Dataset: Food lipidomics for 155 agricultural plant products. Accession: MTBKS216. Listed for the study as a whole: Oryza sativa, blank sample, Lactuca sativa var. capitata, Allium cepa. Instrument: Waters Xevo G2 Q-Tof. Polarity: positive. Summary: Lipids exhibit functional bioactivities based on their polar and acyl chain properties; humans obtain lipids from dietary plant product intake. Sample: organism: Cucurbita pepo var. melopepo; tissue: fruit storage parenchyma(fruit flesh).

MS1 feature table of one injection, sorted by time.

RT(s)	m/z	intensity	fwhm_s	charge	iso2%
433	824.752	7.5e2	8	-	-
433	680.687	6.5e2	3	-	-
433	907.700	5.6e2	3	-	-
434	1065.789	1.1e3	4	-	-
434	693.450	1.0e3	6	-	-
434	739.620	9.8e2	4	-	-
434	796.741	6.7e2	5	-	-
434	900.784	6.4e2	3	-	-
434	156.113	6.3e2	4	-	-
435	684.646	1.7e3	8	-	-
435	444.405	8.9e2	2	-	-
435	1062.849	8.8e2	4	-	-
435	917.797	8.2e2	2	-	-
435	849.268	7.7e2	5	-	-
435	810.723	7.0e2	16	-	-
435	738.668	5.9e2	5	-	-
436	1065.799	1.3e3	6	1	-
436	712.649	1.2e3	6	-	-
436	792.702	6.6e2	4	1	-
436	750.723	6.1e2	6	-	-
436	763.697	1.5e3	8	-	-
436	129.104	1.3e3	43	-	-
436	793.713	8.0e2	6	-	-
436	744.613	7.2e2	9	-	-
436	871.570	5.7e2	12	-	-
436	745.594	4.9e2	4	-	-
437	689.489	1.5e3	17	-	-
437	1031.752	1.1e3	6	-	-
437	739.610	1.1e3	3	-	-
437	750.694	8.0e2	11	-	-
437	413.259	4.7e2	8	-	-
437	736.682	1.7e3	8	1	-
437	869.654	1.1e3	2	-	-
437	685.637	7.9e2	5	-	-
438	687.630	1.2e3	6	-	-
438	716.512	7.1e2	12	-	-
438	693.443	7.1e2	10	-	-
438	912.753	6.8e2	9	-	-
438	838.735	6.5e2	6	-	-
438	828.681	4.6e2	6	-	-
439	197.082	1.9e3	7	-	-
439	444.402	8.7e2	15	-	-
441	826.679	1.9e3	9	-	-
441	712.500	8.4e2	14	-	-
441	738.652	6.5e2	14	-	-
443	860.535	1.4e3	7	-	-
443	399.339	1.2e3	8	-	-
443	858.531	1.1e3	6	-	-
443	714.497	9.9e2	9	-	-
443	1087.864	7.7e2	6	-	-
443	182.192	5.2e2	10	-	-
444	691.504	8.9e2	11	-	-
444	914.664	8.7e2	8	-	-
444	751.617	6.4e2	9	-	-
444	917.722	5.1e2	9	-	-
444	964.776	4.6e2	9	-	-
447	945.769	8.6e2	8	-	-
447	691.532	5.3e2	16	-	-
448	1042.799	1.2e3	5	-	-
448	739.673	7.2e2	6	-	-
448	313.273	6.9e2	9	-	-
449	1063.868	1.3e3	6	-	-
449	399.346	1.0e3	5	-	-
449	167.035	5.4e2	11	-	-
450	920.754	1.1e3	11	1	-
450	714.516	1.0e3	8	-	-
450	267.136	9.6e2	5	-	-
450	1041.769	8.8e2	7	-	-
450	994.801	8.5e2	7	-	-
450	338.344	7.3e2	4	-	-
450	293.183	5.5e2	7	-	-
450	179.070	5.0e2	21	-	-
451	915.778	1.4e3	6	-	-
451	854.726	9.6e2	4	-	-
451	1063.847	9.3e2	5	-	-
451	267.149	8.0e2	9	-	-
451	695.459	6.6e2	18	-	-
451	790.703	6.4e2	4	-	-
452	764.671	1.5e3	7	1	-
452	919.715	1.1e3	4	-	-
452	915.798	1.0e3	7	-	-
452	449.342	8.0e2	20	-	-
452	845.645	7.6e2	4	-	-
452	742.659	5.2e2	5	-	-
452	226.181	5.0e2	7	-	-
452	524.544	4.5e2	4	-	-
452	981.271	1.6e3	7	1	42
452	519.294	1.2e3	11	-	-
452	103.113	9.9e2	38	-	-
452	139.051	9.2e2	8	-	-
452	695.476	5.6e2	10	-	-
453	703.622	1.3e3	6	-	-
453	550.556	1.3e3	7	-	-
453	712.641	1.1e3	5	-	-
453	664.628	9.4e2	7	-	-
453	754.658	8.7e2	10	-	-
453	944.750	8.4e2	9	-	-
453	517.295	1.5e3	10	-	-
453	724.685	1.3e3	2	-	-
453	349.275	1.3e3	8	-	-
